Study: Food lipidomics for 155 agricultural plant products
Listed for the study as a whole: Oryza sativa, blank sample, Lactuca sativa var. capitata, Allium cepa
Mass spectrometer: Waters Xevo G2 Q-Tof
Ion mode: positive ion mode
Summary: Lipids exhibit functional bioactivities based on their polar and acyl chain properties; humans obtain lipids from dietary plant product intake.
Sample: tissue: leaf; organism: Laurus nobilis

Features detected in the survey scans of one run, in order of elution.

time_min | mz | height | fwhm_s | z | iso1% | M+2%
6.70 | 874.579 | 3.9e2 | 3 | - | - | -
6.70 | 895.559 | 3.9e2 | 3 | - | - | -
6.71 | 815.737 | 2.1e3 | 4 | 1 | 80 | -
6.71 | 1465.969 | 1.1e3 | 11 | - | - | -
6.71 | 790.705 | 1.1e3 | 7 | - | - | -
6.71 | 909.801 | 9.5e2 | 5 | - | - | -
6.71 | 806.551 | 6.5e2 | 4 | - | - | -
6.71 | 756.553 | 5.7e2 | 19 | - | - | -
6.71 | 1053.887 | 5.0e2 | 3 | - | - | -
6.71 | 778.684 | 4.8e2 | 2 | - | - | -
6.71 | 1439.980 | 4.2e2 | 6 | 1 | 88 | -
6.71 | 697.472 | 3.9e2 | 3 | - | - | -
6.71 | 786.656 | 3.9e2 | 5 | - | - | -
6.71 | 691.524 | 6.3e2 | 3 | - | - | -
6.71 | 869.788 | 5.3e2 | 2 | - | - | -
6.71 | 791.694 | 4.5e2 | 3 | - | - | -
6.72 | 1466.018 | 1.1e3 | 13 | - | - | -
6.72 | 756.537 | 7.4e2 | 4 | - | - | -
6.72 | 654.628 | 6.3e2 | 2 | - | - | -
6.72 | 301.219 | 5.4e2 | 2 | - | - | -
6.72 | 1025.832 | 4.8e2 | 3 | - | - | -
6.72 | 1040.893 | 4.7e2 | 11 | - | - | -
6.73 | 908.667 | 1.4e3 | 5 | - | - | -
6.73 | 817.737 | 7.8e2 | 9 | - | - | -
6.73 | 207.159 | 4.5e2 | 11 | - | - | -
6.73 | 219.175 | 4.2e2 | 3 | - | - | -
6.74 | 956.510 | 9.2e2 | 4 | 1 | 38 | 91
6.74 | 873.581 | 9.1e2 | 14 | - | - | -
6.74 | 866.688 | 4.5e2 | 3 | - | - | -
6.75 | 1039.890 | 8.3e2 | 11 | - | - | -
6.75 | 909.825 | 6.2e2 | 4 | - | - | -
6.75 | 1026.858 | 4.9e2 | 6 | - | - | -
6.77 | 1464.989 | 2.1e3 | 4 | - | - | -
6.77 | 824.650 | 1.7e3 | 5 | - | - | -
6.77 | 844.774 | 1.3e3 | 6 | - | - | -
6.77 | 169.133 | 6.7e2 | 17 | - | - | -
6.77 | 833.747 | 5.1e2 | 3 | - | - | -
6.77 | 791.716 | 4.9e2 | 7 | - | - | -
6.78 | 888.758 | 2.4e3 | 7 | - | - | -
6.78 | 451.485 | 2.1e3 | 7 | - | - | -
6.78 | 889.773 | 1.2e3 | 8 | - | - | -
6.78 | 677.598 | 1.1e3 | 4 | - | - | -
6.78 | 273.258 | 9.6e2 | 9 | - | - | -
6.78 | 429.365 | 5.8e2 | 18 | - | - | -
6.80 | 135.117 | 2.6e3 | 8 | - | - | -
6.80 | 109.101 | 2.6e3 | 7 | - | - | -
6.80 | 121.101 | 2.4e3 | 10 | - | - | -
6.80 | 468.509 | 2.1e3 | 6 | - | - | -
6.80 | 229.194 | 2.0e3 | 11 | - | - | -
6.80 | 175.147 | 1.8e3 | 10 | - | - | -
6.80 | 690.502 | 1.6e3 | 24 | - | - | -
6.80 | 787.710 | 1.2e3 | 12 | - | - | -
6.80 | 367.331 | 8.4e2 | 8 | - | - | -
6.80 | 575.504 | 8.2e2 | 16 | - | - | -
6.80 | 718.526 | 7.8e2 | 9 | - | - | -
6.80 | 745.695 | 7.3e2 | 8 | - | - | -
6.83 | 381.351 | 2.7e3 | 9 | - | - | -
6.83 | 395.366 | 2.4e3 | 6 | - | - | -
6.83 | 731.684 | 2.2e3 | 7 | 1 | 23 | -
6.83 | 599.551 | 2.2e3 | 8 | - | - | -
6.83 | 339.303 | 2.2e3 | 5 | - | - | -
6.83 | 123.116 | 2.0e3 | 8 | - | - | -
6.83 | 545.506 | 1.9e3 | 9 | - | - | -
6.83 | 407.363 | 1.7e3 | 5 | - | - | -
6.83 | 475.428 | 1.5e3 | 10 | - | - | -
6.83 | 543.490 | 1.2e3 | 8 | - | - | -
6.83 | 147.118 | 1.1e3 | 8 | - | - | -
6.83 | 287.275 | 1.1e3 | 6 | - | - | -
6.83 | 449.409 | 1.0e3 | 7 | - | - | -
6.83 | 557.506 | 9.8e2 | 5 | - | - | -
6.83 | 787.683 | 9.3e2 | 13 | - | - | -
6.83 | 187.149 | 9.1e2 | 14 | - | - | -
6.83 | 201.161 | 8.6e2 | 12 | - | - | -
6.83 | 297.256 | 7.7e2 | 6 | - | - | -
6.83 | 673.479 | 6.2e2 | 10 | - | - | -
6.83 | 611.552 | 6.1e2 | 14 | - | - | -
6.83 | 983.830 | 5.2e2 | 14 | - | - | -
6.83 | 693.443 | 4.5e2 | 10 | - | - | -
6.87 | 721.689 | 1.9e3 | 14 | - | - | -
6.87 | 688.493 | 1.6e3 | 14 | - | - | -
6.87 | 1034.829 | 1.3e3 | 9 | - | - | -
6.87 | 171.150 | 7.1e2 | 16 | - | - | -
6.87 | 760.572 | 4.0e2 | 10 | - | - | -
6.90 | 868.790 | 1.2e3 | 10 | - | - | -
6.90 | 1039.869 | 9.6e2 | 13 | - | - | -
6.90 | 125.108 | 5.6e2 | 53 | - | - | -
6.92 | 922.679 | 2.3e3 | 6 | - | - | -
6.92 | 788.697 | 1.2e3 | 7 | - | - | -
6.92 | 1441.993 | 9.4e2 | 4 | - | - | -
6.92 | 1015.800 | 5.4e2 | 14 | - | - | -
6.92 | 869.779 | 5.4e2 | 11 | - | - | -
6.92 | 609.537 | 5.1e2 | 8 | - | - | -
6.92 | 1055.889 | 4.2e2 | 10 | - | - | -
6.92 | 906.807 | 3.8e2 | 11 | - | - | -
6.95 | 695.604 | 1.6e3 | 8 | - | - | -
6.95 | 889.702 | 1.5e3 | 4 | - | - | -
6.95 | 923.788 | 1.3e3 | 10 | - | - | -
6.95 | 893.538 | 9.6e2 | 10 | 1 | 70 | -
6.95 | 1053.855 | 8.2e2 | 10 | - | - | -
6.95 | 850.699 | 5.0e2 | 8 | - | - | -
6.95 | 1024.855 | 4.4e2 | 7 | - | - | -
6.95 | 1039.912 | 4.2e2 | 14 | - | - | -
6.95 | 395.357 | 3.8e2 | 9 | - | - | -
6.96 | 975.808 | 2.6e3 | 9 | 1 | 66 | -
6.96 | 701.650 | 1.2e3 | 6 | - | - | -
6.96 | 1051.879 | 9.2e2 | 14 | - | - | -
6.96 | 1014.884 | 5.7e2 | 8 | - | - | -
6.96 | 689.492 | 5.5e2 | 29 | - | - | -
6.96 | 974.824 | 4.2e2 | 6 | - | - | -
6.98 | 1052.877 | 1.6e3 | 14 | - | - | -
6.98 | 1466.989 | 9.8e2 | 13 | - | - | -
6.98 | 395.365 | 7.7e2 | 4 | - | - | -
6.98 | 993.805 | 6.9e2 | 7 | - | - | -
6.98 | 945.836 | 5.6e2 | 10 | - | - | -
6.98 | 1442.981 | 4.4e2 | 6 | - | - | -
7.00 | 679.609 | 2.2e3 | 4 | 1 | 65 | -
7.00 | 872.548 | 1.9e3 | 5 | - | - | -
7.00 | 742.679 | 1.7e3 | 6 | - | - | -
7.00 | 626.601 | 5.8e2 | 5 | - | - | -
7.00 | 609.578 | 4.6e2 | 7 | - | - | -
7.00 | 151.121 | 4.1e2 | 15 | - | - | -
7.00 | 573.495 | 3.7e2 | 15 | - | - | -
7.02 | 690.488 | 1.4e3 | 9 | - | - | -
7.02 | 806.522 | 1.3e3 | 5 | - | - | -
7.02 | 803.523 | 1.2e3 | 7 | - | - | -
7.02 | 838.687 | 1.2e3 | 9 | - | - | -
7.02 | 807.718 | 7.2e2 | 9 | - | - | -
7.02 | 959.800 | 6.1e2 | 10 | - | - | -
7.02 | 573.484 | 4.8e2 | 53 | - | - | -
7.04 | 1051.855 | 9.4e2 | 7 | - | - | -
7.04 | 381.349 | 7.8e2 | 4 | - | - | -
7.04 | 191.179 | 7.4e2 | 4 | - | - | -
7.04 | 806.751 | 6.4e2 | 9 | - | - | -
7.04 | 723.663 | 5.5e2 | 6 | - | - | -
7.05 | 636.637 | 2.6e3 | 6 | 1 | 47 | -
7.05 | 767.639 | 2.5e3 | 5 | - | - | -
7.05 | 855.515 | 1.7e3 | 6 | 1 | 62 | -
7.05 | 745.515 | 1.4e3 | 4 | - | - | -
7.05 | 982.786 | 9.2e2 | 6 | - | - | -
7.05 | 536.431 | 7.8e2 | 6 | - | - | -
7.05 | 594.470 | 7.1e2 | 6 | - | - | -
7.07 | 535.421 | 1.7e3 | 8 | - | - | -
7.07 | 149.931 | 1.2e3 | 6 | - | - | -
7.07 | 682.633 | 1.0e3 | 5 | - | - | -
7.07 | 996.790 | 9.3e2 | 10 | 1 | 81 | -
7.07 | 692.513 | 6.6e2 | 25 | - | - | -
7.07 | 1468.025 | 5.8e2 | 8 | - | - | -
7.07 | 679.599 | 5.4e2 | 5 | - | - | -
7.08 | 710.691 | 2.6e3 | 7 | - | - | -
7.08 | 709.672 | 2.6e3 | 5 | - | - | -
7.08 | 753.661 | 2.0e3 | 5 | - | - | -
7.08 | 765.679 | 1.4e3 | 4 | - | - | -
7.08 | 828.726 | 5.5e2 | 6 | - | - | -
7.08 | 848.748 | 5.3e2 | 14 | - | - | -
7.08 | 883.796 | 4.7e2 | 13 | - | - | -
7.10 | 745.584 | 1.5e3 | 17 | - | - | -
7.10 | 543.486 | 1.5e3 | 12 | 1 | 26 | -
7.10 | 872.563 | 1.2e3 | 11 | - | - | -
7.10 | 841.745 | 8.6e2 | 12 | - | - | -
7.10 | 535.443 | 7.1e2 | 5 | - | - | -
7.10 | 958.783 | 6.0e2 | 16 | - | - | -
7.10 | 427.376 | 6.0e2 | 7 | - | - | -
7.10 | 717.586 | 5.5e2 | 5 | - | - | -
7.10 | 681.625 | 4.1e2 | 12 | - | - | -
7.11 | 813.655 | 2.2e3 | 4 | - | - | -
7.11 | 806.725 | 1.5e3 | 16 | - | - | -
7.11 | 984.827 | 1.0e3 | 15 | - | - | -
7.11 | 188.962 | 6.3e2 | 18 | - | - | -
7.11 | 716.510 | 4.3e2 | 12 | - | - | -
7.11 | 745.557 | 3.9e2 | 12 | - | - | -
7.13 | 814.680 | 2.4e3 | 10 | - | - | -
7.13 | 111.094 | 6.9e2 | 14 | - | - | -
7.13 | 671.451 | 5.0e2 | 6 | - | - | -
7.13 | 847.767 | 4.8e2 | 8 | - | - | -
7.13 | 191.179 | 3.8e2 | 13 | - | - | -
7.16 | 957.793 | 1.9e3 | 9 | - | - | -
7.16 | 966.817 | 1.8e3 | 14 | 1 | 71 | -
7.16 | 962.759 | 1.6e3 | 7 | - | - | -
7.16 | 897.678 | 1.5e3 | 7 | - | - | -
7.16 | 1022.829 | 1.3e3 | 7 | - | - | -
7.16 | 858.554 | 1.0e3 | 9 | - | - | -
7.16 | 984.798 | 8.2e2 | 7 | - | - | -
7.16 | 595.472 | 7.7e2 | 20 | - | - | -
7.16 | 1012.822 | 7.5e2 | 11 | - | - | -
7.16 | 808.681 | 7.1e2 | 5 | - | - | -
7.16 | 917.729 | 6.6e2 | 8 | - | - | -
7.16 | 971.766 | 4.3e2 | 13 | - | - | -
7.19 | 960.794 | 1.6e3 | 10 | - | - | -
7.19 | 781.658 | 9.2e2 | 10 | - | - | -
7.19 | 595.482 | 8.2e2 | 17 | - | - | -
7.19 | 171.149 | 4.7e2 | 16 | - | - | -
7.22 | 921.751 | 1.1e3 | 11 | 1 | 90 | -
7.22 | 1052.888 | 8.7e2 | 14 | - | - | -
7.22 | 761.631 | 5.3e2 | 9 | - | - | -
7.25 | 763.651 | 2.5e3 | 11 | - | - | -
7.28 | 651.403 | 1.0e3 | 5 | - | - | -
7.28 | 967.844 | 8.7e2 | 9 | - | - | -
7.28 | 873.519 | 6.8e2 | 14 | - | - | -
7.28 | 427.367 | 4.7e2 | 15 | - | - | -
7.28 | 914.754 | 3.7e2 | 8 | - | - | -
